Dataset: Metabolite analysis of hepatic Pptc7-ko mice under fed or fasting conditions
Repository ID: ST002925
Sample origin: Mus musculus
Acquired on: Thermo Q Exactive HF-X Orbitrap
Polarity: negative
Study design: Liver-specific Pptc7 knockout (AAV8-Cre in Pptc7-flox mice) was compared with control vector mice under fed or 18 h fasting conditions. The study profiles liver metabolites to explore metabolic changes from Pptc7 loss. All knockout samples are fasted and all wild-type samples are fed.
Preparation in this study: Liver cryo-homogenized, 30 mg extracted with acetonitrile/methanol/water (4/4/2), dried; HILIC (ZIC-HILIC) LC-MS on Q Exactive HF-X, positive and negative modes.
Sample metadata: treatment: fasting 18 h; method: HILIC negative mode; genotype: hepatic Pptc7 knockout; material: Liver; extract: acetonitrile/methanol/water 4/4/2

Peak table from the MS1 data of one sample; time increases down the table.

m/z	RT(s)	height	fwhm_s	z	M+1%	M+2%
317.1351	650	2.7e6	4	1	18	-
235.9912	650	1.6e6	7	-	-	-
386.9691	650	6.5e5	3	-	-	-
133.0952	650	6.4e5	6	-	-	-
144.0769	650	5.9e5	4	-	-	-
314.9650	650	2.8e6	3	1	14	-
207.9551	650	1.6e6	3	-	-	-
195.9051	650	1.4e6	8	-	-	-
133.1146	650	1.1e6	7	-	-	-
180.9898	650	8.8e5	3	-	-	-
426.9124	650	8.3e5	4	1	23	-
313.9687	650	7.1e5	4	-	-	-
444.9229	650	6.9e5	5	-	-	-
348.9352	650	6.6e5	6	-	-	-
133.3909	650	6.5e5	4	-	-	-
363.0751	650	6.5e5	2	-	-	-
132.6371	650	6.1e5	8	-	-	-
88.0393	651	3.9e6	3	-	-	-
146.0774	651	2.3e6	4	-	-	-
272.8829	651	2.3e6	6	-	-	-
146.1575	651	1.7e6	6	-	-	-
316.1762	651	1.3e6	4	-	-	-
173.0811	651	1.3e6	5	-	-	-
564.1788	651	1.1e6	4	-	-	-
574.0585	651	1.1e6	6	-	-	-
330.0139	651	8.5e5	4	-	-	-
113.0346	651	7.8e5	5	-	-	-
603.0037	651	7.8e5	4	-	-	-
146.4783	651	7.3e5	2	-	-	-
584.0204	651	7.1e5	4	-	-	-
145.6128	651	6.7e5	3	-	-	-
272.0540	651	6.6e5	4	-	-	-
522.0420	651	6.2e5	4	-	-	-
576.0323	651	6.0e5	4	-	-	-
565.9050	651	5.6e5	4	-	-	-
643.0250	651	3.4e6	4	1	24	-
170.0117	651	2.9e6	4	-	-	-
156.0267	651	2.1e6	5	-	-	-
101.0233	651	1.9e6	7	-	-	-
721.0022	651	1.8e6	4	1	24	-
247.9896	651	9.3e5	4	-	-	-
422.0870	651	7.2e5	4	-	-	-
278.0876	651	6.2e5	4	-	-	-
306.1191	651	5.5e5	3	-	-	-
323.0281	652	7.1e5	5	-	-	-
147.0420	652	2.1e6	4	-	-	-
136.9636	652	1.1e6	4	-	-	-
397.9881	652	9.8e5	5	-	-	-
309.0825	652	9.2e5	3	-	-	-
159.0288	652	6.5e5	4	-	-	-
162.0400	652	6.1e5	8	-	-	-
484.0272	652	5.5e5	4	-	-	-
168.0269	653	3.1e6	6	-	-	-
188.0557	653	2.7e6	8	1	11	-
613.1399	653	2.6e6	3	1	26	-
315.0808	653	1.6e6	4	-	-	-
279.0718	653	1.6e6	4	1	12	-
228.0484	653	1.5e6	6	-	-	-
245.9707	653	1.4e6	5	-	-	-
485.1016	653	1.1e6	3	-	-	-
320.0107	653	1.1e6	6	-	-	-
221.0661	653	1.0e6	5	-	-	-
247.0931	653	9.2e5	4	-	-	-
335.0647	653	8.2e5	3	-	-	-
114.0186	653	7.3e5	8	-	-	-
242.0469	653	5.8e5	3	-	-	-
254.9908	653	2.7e6	4	-	-	-
115.0390	653	1.7e6	6	-	-	-
624.5663	653	1.2e6	2	2	42	-
183.9699	653	9.1e5	5	-	-	-
809.1552	653	8.9e5	2	-	-	-
91.0290	653	8.3e5	2	-	-	-
265.0563	653	6.3e5	5	-	-	-
406.0920	654	7.9e5	3	-	-	-
88.9869	654	7.6e5	6	-	-	-
355.0879	654	3.2e6	5	1	15	-
132.9140	654	2.5e6	2	-	-	-
133.1113	654	1.7e6	3	-	-	-
394.1257	654	1.3e6	3	-	-	-
84.9501	655	4.4e6	9	-	-	-
662.6036	655	1.4e6	4	-	-	-
96.9682	655	7.5e5	4	-	-	-
118.0499	655	7.2e5	25	-	-	-
562.0358	655	6.0e5	4	-	-	-
135.0288	656	3.6e6	11	-	-	-
254.9814	656	2.0e6	4	-	-	-
267.0655	656	1.7e6	5	-	-	-
209.0297	656	1.4e6	10	-	-	-
408.0105	656	6.0e5	5	-	-	-
350.0913	656	3.4e6	4	-	-	-
222.0437	656	1.4e6	3	-	-	-
249.0547	656	1.3e6	3	-	-	-
231.0870	656	1.1e6	3	-	-	-
380.1018	656	8.9e5	4	-	-	-
480.0773	657	9.4e5	5	-	-	-
653.1392	657	8.6e5	6	-	-	-
344.4796	657	1.9e6	3	-	-	-
349.0428	657	1.6e6	4	-	-	-
368.0375	657	1.4e6	6	-	-	-
96.9684	657	1.1e6	3	-	-	-
211.0007	657	1.1e6	3	-	-	-
78.9580	658	4.1e6	4	-	-	-
258.0380	658	1.8e6	5	-	-	-
346.4814	658	1.5e6	4	-	-	-
345.7186	658	1.4e6	3	-	-	-
346.3987	658	1.1e6	4	-	-	-
352.0706	658	1.0e6	4	-	-	-
409.0505	658	8.4e5	4	-	-	-
343.1007	658	6.0e5	3	-	-	-
171.0055	658	5.9e5	6	-	-	-
134.0461	658	3.2e6	10	1	6	-
715.1009	658	2.8e6	4	1	34	-
554.1363	658	2.4e6	4	1	17	-
753.0862	658	2.1e6	5	1	27	-
450.0286	658	1.4e6	4	-	-	-
372.0514	658	1.2e6	3	-	-	-
444.0326	658	7.8e5	4	-	-	-
342.5572	658	7.0e5	4	-	-	-
344.1419	658	6.0e5	3	-	-	-
343.0210	659	2.1e6	4	2	26	-
207.0140	659	5.9e5	11	-	-	-
621.0375	659	4.7e6	3	1	19	-
445.9805	659	4.2e6	6	1	20	-
175.0352	659	2.3e6	2	-	-	-
310.0148	659	2.1e6	3	2	28	-
287.1359	659	1.8e6	3	-	-	-
687.0509	659	9.6e5	4	1	33	-
523.9576	659	8.8e5	2	-	-	-
402.9946	659	8.2e5	2	-	-	-
321.1297	659	7.2e5	4	-	-	-
341.0908	659	5.8e5	3	-	-	-
120.9703	660	5.1e6	2	-	-	-
173.0559	660	2.4e6	6	-	-	-
520.0208	660	1.9e6	6	1	32	-
419.0134	660	1.5e6	3	2	41	-
306.0654	660	1.3e6	3	-	-	-
133.1112	660	1.1e6	6	-	-	-
217.0711	660	9.4e5	3	-	-	-
133.0423	660	9.4e5	8	-	-	-
133.1144	660	8.1e5	7	-	-	-
758.1285	660	7.9e5	2	-	-	-
396.9976	660	7.2e5	2	-	-	-
528.0068	660	6.1e5	2	-	-	-
276.9312	660	6.0e5	38	-	-	-
208.0279	660	5.8e5	5	-	-	-
393.0718	660	5.7e5	2	-	-	-
235.0389	660	5.5e5	3	-	-	-
331.1258	661	4.3e6	4	1	12	-
135.0174	661	2.0e6	7	-	-	-
579.9876	661	1.0e6	3	1	27	-
597.9981	661	9.7e5	3	-	-	-
467.0906	661	7.0e5	4	-	-	-
208.9339	661	3.1e6	3	-	-	-
313.9305	661	1.4e6	2	-	-	-
91.0291	661	1.1e6	7	-	-	-
146.9649	661	1.1e6	4	-	-	-
210.9310	661	1.1e6	3	-	-	-
370.8683	662	2.3e6	3	1	21	-
133.0408	662	1.1e6	5	-	-	-
331.1504	662	5.5e5	3	-	-	-
99.0077	662	5.5e5	6	-	-	-
292.8913	662	4.9e6	4	-	-	-
272.8830	662	4.0e6	4	-	-	-
116.9275	662	3.8e6	4	-	-	-
135.0289	662	3.1e6	5	-	-	-
336.8983	662	2.6e6	5	1	28	15
134.8936	662	1.5e6	7	-	-	-
449.0650	662	1.3e6	2	-	-	-
311.9013	662	1.2e6	4	-	-	-
264.1086	662	1.1e6	4	-	-	-
312.8984	662	1.1e6	4	-	-	-
293.8909	662	1.0e6	3	-	-	-
132.9861	662	1.0e6	7	-	-	-
116.9819	662	9.3e5	7	-	-	-
273.8829	662	8.3e5	4	-	-	-
293.9450	662	6.8e5	5	-	-	-
294.8877	662	6.4e5	4	-	-	-
423.0649	662	6.2e5	6	-	-	-
236.9875	663	5.0e6	3	-	-	-
292.9456	663	4.4e6	6	-	-	-
233.9238	663	3.7e6	5	1	11	-
304.1147	663	3.0e6	5	1	11	-
234.9211	663	2.9e6	6	-	-	-
348.9023	663	2.8e6	4	1	15	12
260.9833	663	2.7e6	2	-	-	-
131.0816	663	2.6e6	2	-	-	-
183.0056	663	2.5e6	3	-	-	-
192.9107	663	1.8e6	4	-	-	-
79.9563	663	1.7e6	4	-	-	-
343.0908	663	1.7e6	4	1	11	-
444.0226	663	1.6e6	4	1	14	-
165.0396	663	1.6e6	15	-	-	-
196.9026	663	1.5e6	4	-	-	-
178.9624	663	1.5e6	4	-	-	-
235.9911	663	1.1e6	3	-	-	-
314.9652	663	1.1e6	6	-	-	-
324.0933	663	1.0e6	4	-	-	-
392.1131	663	9.5e5	3	-	-	-
272.9214	663	9.4e5	4	-	-	-
174.0511	663	9.3e5	4	-	-	-
271.9246	663	8.8e5	3	-	-	-
226.5177	663	7.8e5	3	-	-	-
651.1170	663	6.8e5	3	-	-	-
335.9019	663	6.6e5	4	-	-	-
338.9606	663	6.3e5	2	-	-	-
137.9856	663	6.3e5	7	-	-	-
176.9407	663	6.0e5	2	-	-	-
426.8795	663	5.7e5	4	-	-	-
365.0512	663	5.6e5	12	-	-	-
265.5067	663	5.6e5	2	-	-	-
88.9869	663	3.0e6	3	-	-	-
176.9329	663	2.5e6	3	-	-	-
175.9362	663	2.2e6	3	-	-	-
97.9584	663	2.2e6	4	-	-	-
253.9139	663	2.2e6	4	1	23	-
254.9109	663	2.1e6	4	-	-	-
495.1012	663	1.9e6	3	2	45	-
322.0443	663	1.5e6	4	-	-	-
430.0771	663	1.1e6	3	-	-	-
318.1190	663	1.1e6	4	-	-	-
420.1080	663	7.4e5	4	-	-	-
316.1035	663	5.6e5	5	-	-	-
278.0336	663	5.5e5	3	-	-	-
317.0988	664	4.8e6	3	1	13	-
280.0106	664	3.7e6	3	-	-	-
330.8919	664	2.2e6	3	1	15	18
259.9865	664	2.0e6	7	-	-	-
247.0820	664	1.2e6	3	-	-	-
351.1050	664	1.2e6	3	-	-	-
258.0289	664	1.1e6	3	-	-	-
565.1787	664	1.1e6	3	-	-	-
216.9090	664	1.0e6	3	-	-	-
197.9857	664	9.7e5	6	-	-	-
267.0274	664	8.8e5	4	-	-	-
215.9964	664	7.7e5	5	-	-	-
339.0753	664	6.9e5	5	-	-	-
129.0184	664	2.2e6	5	-	-	-
160.1897	664	2.2e6	3	-	-	-
194.9268	664	1.7e6	2	-	-	-
220.0277	664	1.6e6	5	-	-	-
85.0284	664	8.7e5	4	-	-	-
536.0687	665	1.2e6	3	-	-	-
159.5652	665	9.0e5	4	-	-	-
358.0362	665	7.0e5	3	-	-	-
272.0554	665	5.9e5	2	-	-	-
301.9927	665	5.6e5	4	-	-	-
298.0695	666	2.8e6	3	1	11	-
303.0833	666	1.5e6	5	-	-	-
202.0171	666	1.4e6	5	-	-	-
283.0490	666	1.3e6	4	-	-	-
412.0039	666	1.1e6	5	1	17	-
160.5574	666	9.0e5	4	-	-	-
469.5493	666	7.7e5	3	-	-	-
256.0913	666	5.5e5	5	-	-	-
160.6636	666	5.5e5	5	-	-	-
175.0239	666	3.8e6	4	-	-	-
439.5658	666	3.7e6	3	-	-	-
334.0264	666	2.3e6	7	1	15	-
214.0479	666	1.2e6	4	-	-	-
335.1569	666	1.0e6	3	-	-	-
357.1389	666	9.9e5	3	-	-	-
365.0936	666	9.2e5	3	-	-	-
440.0672	666	7.8e5	4	-	-	-
322.1140	666	6.1e5	4	-	-	-
359.0766	666	5.5e5	4	-	-	-
271.0570	667	5.1e6	4	1	10	-
98.0601	667	4.7e6	4	1	7	-
343.1120	667	4.4e6	4	1	13	-
161.0577	667	3.2e6	4	-	-	-
198.0168	667	9.6e5	5	-	-	-
96.0444	667	7.9e5	4	-	-	-
223.0568	667	7.5e5	4	-	-	-
96.0080	667	7.1e5	5	-	-	-
159.0653	667	1.2e6	5	-	-	-
143.0338	667	8.3e5	5	-	-	-
242.0644	667	7.2e5	6	-	-	-
203.0667	668	2.8e6	5	-	-	-
332.1711	668	2.0e6	5	1	17	-
189.0761	668	1.8e6	5	-	-	-
506.0792	668	1.5e6	3	-	-	-
302.1607	668	1.1e6	5	-	-	-
185.0559	668	1.1e6	4	-	-	-
171.0401	668	9.2e5	7	-	-	-
557.0801	668	5.8e5	4	-	-	-
129.0547	668	5.7e5	10	-	-	-
322.6527	669	2.4e6	5	-	-	-
323.3989	669	1.4e6	4	-	-	-
113.9356	669	1.0e6	4	-	-	-
613.1036	669	5.6e5	3	-	-	-
420.9954	670	4.3e6	3	-	-	-
345.0100	670	3.6e6	3	1	8	-
748.9876	670	1.9e6	2	-	-	-
669.0466	670	1.6e6	3	-	-	-
504.9795	670	1.6e6	3	1	18	-
280.0226	670	1.6e6	3	-	-	-
427.0016	670	1.6e6	3	-	-	-
405.0313	670	1.5e6	3	-	-	-
211.0007	670	1.2e6	3	-	-	-
457.0501	670	9.3e5	3	-	-	-
422.5288	670	9.2e5	2	-	-	-
689.0208	670	9.2e5	2	-	-	-
420.9593	670	7.7e5	2	-	-	-
670.0920	670	6.7e5	4	-	-	-
496.9938	670	4.4e6	3	1	21	-
88.9869	670	4.2e6	4	-	-	-
500.9310	670	3.8e6	3	1	28	6
239.0228	670	3.3e6	3	-	-	-
574.9707	670	1.6e6	3	1	24	-
556.9602	670	1.5e6	4	1	34	-
323.4111	670	8.4e5	5	-	-	-
349.0252	670	7.4e5	3	-	-	-
582.9565	670	7.0e5	3	-	-	-
554.9542	671	3.1e6	3	1	21	-
269.0334	671	3.0e6	4	-	-	-
208.9339	671	1.4e6	5	-	-	-
279.5663	671	8.6e5	5	-	-	-
400.4860	671	7.8e5	4	-	-	-
272.0539	671	7.3e5	3	-	-	-
158.9382	671	7.2e5	23	-	-	-
632.9313	671	5.5e5	3	-	-	-
210.9099	671	5.0e6	4	-	-	-
362.9276	671	4.8e6	4	1	17	-
116.9275	671	3.5e6	9	-	-	-
344.9171	671	3.3e6	3	1	16	-
222.9773	671	3.1e6	3	-	-	-
326.9063	671	3.0e6	4	1	21	-
284.9500	671	2.4e6	4	-	-	-
267.9391	671	2.3e6	4	1	25	-
268.9364	671	1.8e6	4	-	-	-
196.8943	671	1.0e6	4	-	-	-
295.0332	671	8.4e5	4	-	-	-
304.1035	671	8.3e5	4	-	-	-
440.9046	671	8.0e5	4	-	-	-
211.9099	671	6.3e5	3	-	-	-
99.0075	671	6.0e5	2	-	-	-
189.9613	672	4.8e6	4	-	-	-
116.0707	672	2.9e6	4	-	-	-
492.0664	672	2.1e6	4	-	-	-
140.9602	672	1.7e6	3	-	-	-
264.9338	672	1.3e6	2	-	-	-
386.9832	672	1.3e6	4	2	34	-
156.9354	672	1.2e6	4	-	-	-
420.8885	672	1.1e6	3	-	-	-
170.9512	672	9.9e5	3	-	-	-
296.0442	672	8.3e5	3	-	-	-
289.8876	672	7.8e5	3	-	-	-
248.9288	672	5.9e5	4	-	-	-
370.9132	672	5.8e5	3	-	-	-
360.9213	672	5.6e5	3	-	-	-
601.0088	672	4.6e6	4	1	15	-
300.5022	672	1.8e6	3	2	30	-
340.9963	672	1.2e6	3	2	30	-
91.0291	672	1.2e6	8	-	-	-
131.0452	672	1.1e6	4	-	-	-
313.0596	672	1.1e6	4	-	-	-
260.0774	672	8.1e5	4	-	-	-
379.9846	672	7.8e5	3	-	-	-
307.9880	672	6.5e5	2	-	-	-
598.0004	672	5.9e5	3	-	-	-
135.9441	672	5.6e5	5	-	-	-
386.0332	673	5.1e6	4	1	12	8
290.0880	673	3.9e6	4	1	12	-
376.4931	673	2.4e6	4	2	64	-
85.0284	673	1.0e6	4	-	-	-
200.9932	673	8.8e5	3	-	-	-
99.0077	673	8.3e5	3	-	-	-
734.9808	673	6.5e5	2	-	-	-
135.0289	673	3.7e6	12	-	-	-
336.8982	673	2.8e6	8	-	-	-
252.9144	673	1.6e6	4	-	-	-
235.9911	673	9.9e5	8	-	-	-
293.8907	673	9.6e5	6	-	-	-
353.0386	673	9.0e5	2	-	-	-
312.8555	673	8.7e5	4	-	-	-
270.9250	673	7.5e5	6	-	-	-
659.9545	673	7.5e5	3	-	-	-
309.8555	673	7.2e5	7	-	-	-
140.9852	673	6.9e5	6	-	-	-
294.8877	673	6.7e5	5	-	-	-
499.0600	673	6.4e5	3	-	-	-
176.9328	673	6.3e5	3	-	-	-
238.9861	673	6.1e5	3	-	-	-
853.0521	673	6.1e5	2	-	-	-
437.0062	673	6.0e5	3	-	-	-
740.1324	673	6.0e5	2	-	-	-
578.1254	673	5.9e5	3	-	-	-
132.9853	673	5.8e5	8	-	-	-
234.9754	673	5.8e5	10	-	-	-
231.1345	673	5.8e5	4	-	-	-
306.8567	673	5.6e5	5	-	-	-
581.9765	674	5.0e6	3	1	26	7
236.9874	674	3.7e6	8	-	-	-
485.9885	674	2.7e6	3	1	17	-
246.0615	674	2.5e6	3	-	-	-
337.0552	674	2.0e6	3	-	-	-
201.0248	674	1.9e6	6	-	-	-
276.9783	674	1.0e6	3	-	-	-
425.4531	674	1.0e6	3	-	-	-
467.9771	674	8.0e5	3	-	-	-
290.9940	674	7.8e5	6	-	-	-
